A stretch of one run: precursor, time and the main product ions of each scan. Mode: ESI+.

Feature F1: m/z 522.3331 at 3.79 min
Peak m/z     Rel. Int.
-------------------------
89.0580      45
119.0780     15
129.0901     21
131.0872     14
133.0849     100
143.1071     11
147.0940     10
165.0897     12
169.0923     16
177.1144     11
191.1348     14
199.1240     14
219.1445     9
221.1366     20
235.1576     23
265.1123     12
267.1700     11
283.1648     10
297.2316     11
369.1997     10
417.1401     12
466.9457     10
493.2349     10
504.3103     10
505.2750     18
519.2826     34
519.7879     10
520.2944     26

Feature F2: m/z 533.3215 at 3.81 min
Peak m/z     Rel. Int.
-------------------------
83.0533      40
89.0573      60
121.0635     41
135.1235     39
137.0575     40
149.1055     40
157.0806     40
158.0945     51
165.0853     42
166.0855     49
173.0974     49
195.1054     64
217.1238     66
222.1135     44
229.0699     41
243.1093     41
246.1551     45
251.1594     44
340.0763     38
347.1837     42
364.2357     40
416.1351     65
495.3247     44
511.2340     49
529.7910     62
530.2968     60
531.2322     41
531.2770     100

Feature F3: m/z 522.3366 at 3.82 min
Peak m/z     Rel. Int.
-------------------------
89.0545      69
124.0784     33
127.0738     61
133.0861     100
135.0849     39
140.0946     35
144.0757     34
147.0999     34
149.0661     39
160.0476     40
180.0784     34
191.1080     66
200.9795     41
232.1447     41
250.1707     41
267.7534     39
277.1089     35
309.1654     48
311.1001     44
335.7103     43
371.0315     34
371.0758     34
423.1664     34
423.2155     41
485.2079     35
519.3197     99
520.2713     45
520.3160     59

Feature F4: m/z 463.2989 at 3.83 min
Peak m/z     Rel. Int.
-------------------------
89.0577      74
99.0406      25
108.0547     25
111.0792     33
124.0803     41
133.0826     39
135.0932     26
137.0986     27
153.0553     38
153.0725     31
154.0295     32
159.0664     26
165.0927     45
175.0953     27
213.1464     49
221.0563     25
243.1491     32
251.1230     29
264.1791     45
265.1414     32
289.1129     28
379.1520     30
388.6963     25
391.2102     33
409.2626     36
452.2238     30
460.2409     28
461.2134     100

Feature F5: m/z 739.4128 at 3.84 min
Peak m/z     Rel. Int.
-------------------------
184.1153     10
231.1545     7
239.0888     10
249.0837     8
253.1810     8
262.1471     10
287.1153     8
351.1642     8
375.1756     12
393.2245     8
396.0974     7
399.2297     13
415.3270     8
424.1362     8
487.1785     10
534.5851     8
547.2682     7
551.3158     8
555.5853     8
559.6716     8
579.3087     8
600.7063     9
730.3608     10
735.9460     11
736.4003     12
737.4383     18
737.4924     13
739.4110     100

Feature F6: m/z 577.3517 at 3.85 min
Peak m/z     Rel. Int.
-------------------------
89.0616      23
117.0893     36
123.0423     25
133.0837     27
166.0924     44
177.1145     52
197.1371     23
199.0580     33
199.7609     26
200.1273     23
208.1120     23
221.1300     28
225.1111     28
228.1424     23
232.1270     26
235.1331     23
239.1367     73
241.9861     26
265.1072     31
315.1541     23
323.2146     30
379.1942     23
400.1862     27
463.2816     23
465.2866     31
573.8016     31
574.3320     42
575.3152     100

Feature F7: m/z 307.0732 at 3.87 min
Peak m/z     Rel. Int.
-------------------------
79.0490      7
95.0836      8
99.0386      8
100.0867     7
101.0560     7
109.0645     9
140.9841     8
143.0545     8
154.0183     9
158.0626     7
166.9653     7
199.0405     27
205.1197     8
213.0170     22
217.0491     20
220.1139     8
223.0612     7
223.1351     10
232.0630     7
234.1011     7
241.0854     7
263.0804     8
266.0462     9
271.1958     7
284.0561     100
285.0669     17
291.2029     15
305.1746     15

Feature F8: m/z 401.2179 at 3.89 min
Peak m/z     Rel. Int.
-------------------------
113.9633     9
115.9593     13
157.0134     8
160.0414     8
165.0581     12
171.1012     13
174.0707     9
183.0916     8
207.0904     10
250.9494     9
252.1237     9
266.1808     10
276.1772     9
307.1962     10
315.0693     9
316.9759     13
347.0022     8
347.9885     12
366.9963     16
367.2164     8
370.0008     9
370.0323     8
371.0907     8
379.1300     8
380.0098     8
383.3138     11
399.2066     9
401.2186     100

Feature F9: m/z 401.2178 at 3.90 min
Peak m/z     Rel. Int.
-------------------------
91.0491      6
115.9574     28
125.0960     6
133.9652     10
138.0965     6
140.9869     6
167.1035     9
185.1097     6
188.0723     6
188.1399     7
189.1072     6
199.1306     8
210.0847     8
215.0858     7
219.1503     6
227.1284     15
237.1483     7
254.1090     6
315.1104     6
325.9910     11
356.9930     16
366.9979     16
368.0103     6
371.1542     7
376.9986     16
377.9984     24
383.2458     7
401.2201     100

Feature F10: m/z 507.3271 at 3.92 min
Peak m/z     Rel. Int.
-------------------------
80.0554      57
89.0610      86
99.0432      29
124.0799     41
133.0864     94
147.1159     33
165.1311     57
175.1192     46
177.1145     81
191.1269     31
192.1329     25
195.0933     40
198.0964     36
199.1352     97
211.1404     29
228.1519     50
243.1483     44
249.1091     24
281.1479     24
283.1516     24
297.1806     26
333.1453     31
452.2787     24
470.2892     29
473.1482     37
489.2932     25
504.2870     65
505.2704     100

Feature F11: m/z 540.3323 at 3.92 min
Peak m/z     Rel. Int.
-------------------------
89.0579      100
95.0480      15
102.0661     25
133.0859     80
134.0853     14
146.0922     38
155.0996     36
166.0896     24
177.1147     42
191.1273     15
195.1124     14
207.7872     16
210.1163     14
221.1251     19
228.1482     15
234.1155     15
235.0922     16
251.0912     14
283.1547     19
344.1519     16
409.0923     17
441.2462     14
490.1595     14
537.2637     29
537.3367     79
537.7896     15
538.2910     16
538.3475     56

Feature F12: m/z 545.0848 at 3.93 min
Peak m/z     Rel. Int.
-------------------------
80.0549      10
87.0430      22
89.0581      92
90.0610      7
102.0680     19
117.0898     12
124.0789     29
133.0841     100
134.0868     7
135.0783     8
144.0793     15
146.0942     22
155.1012     25
161.0629     10
161.0895     7
168.1094     10
175.0886     8
177.1116     56
188.1042     16
190.1172     8
199.1257     24
221.1445     27
309.1828     10
371.2214     10
390.1859     8
493.3119     8
543.2935     9
543.5398     10

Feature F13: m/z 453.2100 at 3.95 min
Peak m/z     Rel. Int.
-------------------------
124.0781     5
135.0440     4
152.0566     7
165.0943     8
171.1042     5
201.1296     5
203.0742     5
213.1156     5
227.0545     4
235.0902     5
237.0217     5
249.1039     4
251.1213     5
277.0077     5
291.1729     5
293.1367     4
335.1775     8
349.2050     6
351.1329     5
383.7197     4
391.2541     5
393.2134     5
395.1758     5
415.2391     5
434.2761     5
450.2509     6
451.2644     100
453.2109     75

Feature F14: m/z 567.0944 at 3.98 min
Peak m/z     Rel. Int.
-------------------------
87.0448      19
89.0587      49
124.0782     24
133.0849     43
146.0926     13
155.1019     14
177.1131     10
211.1355     11
217.1116     11
226.1236     12
253.0986     11
263.1259     10
277.1452     10
294.8233     9
337.2063     10
339.1846     11
351.1844     12
352.2160     14
359.6623     10
388.2137     13
401.6711     10
501.3026     11
535.2960     13
564.2899     13
564.3311     11
564.3659     20
565.2985     43
565.3721     100

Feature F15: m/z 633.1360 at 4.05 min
Peak m/z     Rel. Int.
-------------------------
89.0583      28
95.0470      12
102.0683     41
124.0811     24
125.0928     12
131.0681     20
133.0858     100
146.1021     15
155.0989     23
166.0912     18
168.1081     18
175.0901     13
177.1100     35
190.1173     17
199.1231     15
221.1382     25
225.0999     11
235.7939     11
243.1522     13
245.1380     11
335.1826     10
435.2165     11
436.1680     10
493.2882     10
599.3558     14
631.2676     11
631.3101     27
631.3546     20

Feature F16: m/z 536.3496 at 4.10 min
Peak m/z     Rel. Int.
-------------------------
89.0585      44
102.0666     45
117.0928     26
131.0797     20
133.0842     88
146.0390     23
155.0816     22
176.1252     24
177.0851     32
177.1104     36
226.0937     24
235.0947     27
268.1370     25
286.1285     23
306.1497     23
323.8441     25
325.1602     20
367.2418     20
417.2256     25
419.2406     34
435.2370     30
489.6556     25
517.3083     27
519.3344     25
533.2330     25
533.3071     100
534.2956     45
534.3324     44

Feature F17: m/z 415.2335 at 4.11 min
Peak m/z     Rel. Int.
-------------------------
97.1022      11
107.0876     7
118.0699     8
125.0944     28
155.1041     8
163.0665     8
171.0980     10
189.1130     32
198.9157     9
203.0793     7
227.1267     31
229.1046     7
232.0125     15
247.1270     7
255.1736     8
271.0829     8
284.2081     8
291.0921     8
321.1249     12
337.2073     7
340.2195     8
357.9831     7
359.2383     11
362.2065     8
379.2321     10
413.1360     8
413.2050     8
415.2336     100

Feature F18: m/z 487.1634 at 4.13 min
Peak m/z     Rel. Int.
-------------------------
80.0545      12
89.0578      37
124.0775     12
156.0548     14
187.1136     14
203.1337     14
209.1122     13
210.1207     13
225.0195     26
227.1284     14
237.1497     12
243.0324     52
244.0224     13
245.1419     14
246.1474     15
251.0797     14
261.0445     84
297.0614     12
301.0605     12
317.0695     28
449.2308     17
467.3251     13
469.1595     29
471.2580     33
484.2675     14
485.1621     16
485.2599     15
487.1627     100

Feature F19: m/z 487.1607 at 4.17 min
Peak m/z     Rel. Int.
-------------------------
97.0638      10
107.0848     8
158.9746     8
177.1099     6
187.0038     7
191.0972     6
211.0178     9
223.0216     8
225.0190     33
227.1305     56
243.0300     47
245.1427     11
261.0433     67
262.0458     14
267.1038     6
293.1673     8
299.0550     13
317.0720     21
413.1155     8
415.1498     9
467.1642     7
467.2592     8
469.1527     30
470.1606     11
471.2538     11
485.1589     9
485.3004     8
487.1617     100

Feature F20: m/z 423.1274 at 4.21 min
Peak m/z     Rel. Int.
-------------------------
93.0686      17
133.0887     13
139.1108     33
161.1297     12
165.0336     13
181.0859     16
181.1228     15
187.0880     12
208.1455     12
210.1055     13
248.1140     19
261.1813     13
265.1871     12
275.1284     14
276.1613     13
285.0227     94
287.0127     24
300.0846     17
331.1566     15
353.0439     12
357.1529     13
376.1102     12
381.0960     17
405.2621     14
406.0354     12
421.2069     46
421.2484     37
423.1271     100

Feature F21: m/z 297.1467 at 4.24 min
Peak m/z     Rel. Int.
-------------------------
107.0476     100
108.0546     10
119.0853     4
125.0969     4
127.0750     3
133.0357     5
133.0630     21
141.0786     4
142.9973     3
156.0140     4
163.1102     5
165.1436     3
198.9683     4
205.1260     5
207.0454     4
207.0937     4
210.1219     4
225.0643     4
236.0523     3
241.1107     4
243.0506     5
251.1846     4
254.2723     3
260.1354     4
261.1838     6
273.8788     3
287.0809     4
295.1878     6

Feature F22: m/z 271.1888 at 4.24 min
Peak m/z     Rel. Int.
-------------------------
97.0591      50
111.0804     78
124.0810     56
133.0689     58
135.0814     64
143.1038     58
158.9577     69
169.0781     64
191.1819     47
199.0639     69
201.1131     86
204.1036     92
208.1699     100
213.0426     94
217.1924     97
221.0273     72
227.0266     61
239.0970     56
243.1306     67
246.9050     83
249.0361     83
257.0997     67
263.1332     44
268.8524     50

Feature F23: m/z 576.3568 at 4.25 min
Peak m/z     Rel. Int.
-------------------------
89.0606      44
147.1173     19
155.0956     26
164.0957     19
166.0907     28
187.1627     18
188.1002     28
193.0668     23
203.0829     18
207.1382     26
222.0813     25
227.1247     29
254.1422     18
268.1610     32
311.0551     18
315.0430     20
321.2623     19
335.1843     22
408.2067     19
428.1549     22
478.2833     25
501.1272     18
509.9552     18
521.3405     25
543.1679     23
573.3101     44
573.3514     100
574.3557     38

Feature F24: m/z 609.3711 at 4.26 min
Peak m/z     Rel. Int.
-------------------------
90.0617      24
133.0872     43
139.0726     25
173.1276     24
175.0966     31
219.0594     26
225.0903     40
245.1382     33
247.1304     25
264.0645     24
265.1740     29
309.1629     26
335.0703     25
353.2015     33
366.1606     30
367.6650     25
385.1635     27
459.2507     24
483.2042     25
488.1272     25
491.2677     33
493.2364     24
498.1171     29
525.2995     33
591.3524     29
592.3511     27
606.3483     69
607.3161     100

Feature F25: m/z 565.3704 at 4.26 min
Peak m/z     Rel. Int.
-------------------------
123.0776     11
133.0864     17
141.0471     9
141.0918     8
155.0017     8
161.1052     9
163.0712     16
185.0817     13
185.1143     8
187.0319     8
189.1255     12
193.1478     8
197.7646     8
223.0963     10
228.1043     8
267.1511     9
379.2460     12
392.6963     8
401.7115     11
410.3920     9
439.2173     8
444.1446     8
547.2933     9
562.3425     9
563.2190     10
563.3008     27
563.3555     100
565.3627     76

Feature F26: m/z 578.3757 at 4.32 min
Peak m/z     Rel. Int.
-------------------------
133.0863     44
146.0930     34
155.1014     50
188.1197     33
189.0488     32
202.1096     30
213.1115     43
225.0486     49
232.9325     37
251.1756     34
265.1579     30
305.1774     38
325.1903     32
339.1811     32
342.1561     36
349.2107     41
363.1868     46
371.2060     33
379.2591     38
387.1899     35
453.0858     30
468.1500     30
542.3284     32
557.2875     46
559.3270     53
575.3061     100
575.6808     31
576.2906     36

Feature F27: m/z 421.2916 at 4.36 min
Peak m/z     Rel. Int.
-------------------------
121.0935     5
155.0981     8
163.0736     6
177.0564     7
177.0945     5
184.1232     8
209.1180     7
218.1012     6
237.0731     5
242.0264     5
258.9863     6
310.0544     6
312.1399     6
316.0507     7
337.2393     5
346.7170     5
370.1890     7
373.6622     6
376.8958     6
385.2569     6
387.2301     8
401.2477     8
403.2853     14
405.2240     11
419.1783     7
419.2419     38
419.2794     44
421.2928     100

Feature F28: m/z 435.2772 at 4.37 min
Peak m/z     Rel. Int.
-------------------------
81.0744      2
111.0824     2
123.0785     2
125.0928     3
130.9286     2
133.0905     4
143.1077     2
145.0636     2
201.0874     2
235.1347     2
267.0659     3
267.1647     2
304.1337     2
307.1694     2
314.1514     3
329.1713     2
338.0338     2
345.1158     3
362.0703     2
371.1577     2
374.0828     2
375.1063     2
401.2310     2
419.2370     2
432.7534     2
433.2208     11
433.2549     22
435.2711     100

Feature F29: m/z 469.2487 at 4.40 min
Peak m/z     Rel. Int.
-------------------------
115.9711     48
123.1168     72
125.0959     58
129.0910     55
133.0843     55
143.1085     43
149.0974     89
163.1120     52
165.0827     52
189.1062     100
193.0545     51
193.1470     51
237.1504     43
239.1149     65
248.9639     46
277.2147     48
284.1331     46
308.1302     45
319.1150     43
327.1753     43
365.1756     43
431.2866     45
444.9302     46
466.2569     60
466.2901     62
467.2156     54
467.2736     77
467.3118     48

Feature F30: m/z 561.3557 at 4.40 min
Peak m/z     Rel. Int.
-------------------------
89.0575      35
93.0666      27
95.0777      19
133.0862     28
143.1040     35
151.1136     29
173.1152     21
213.1082     21
215.1436     23
265.1596     24
267.1469     18
295.1270     19
301.1617     18
335.1845     18
401.2265     23
407.2161     22
412.4958     19
441.1670     23
454.0839     20
469.8049     18
523.3621     27
552.7792     22
556.3177     21
558.2966     20
558.3904     18
558.6482     34
559.3210     100
559.3774     32
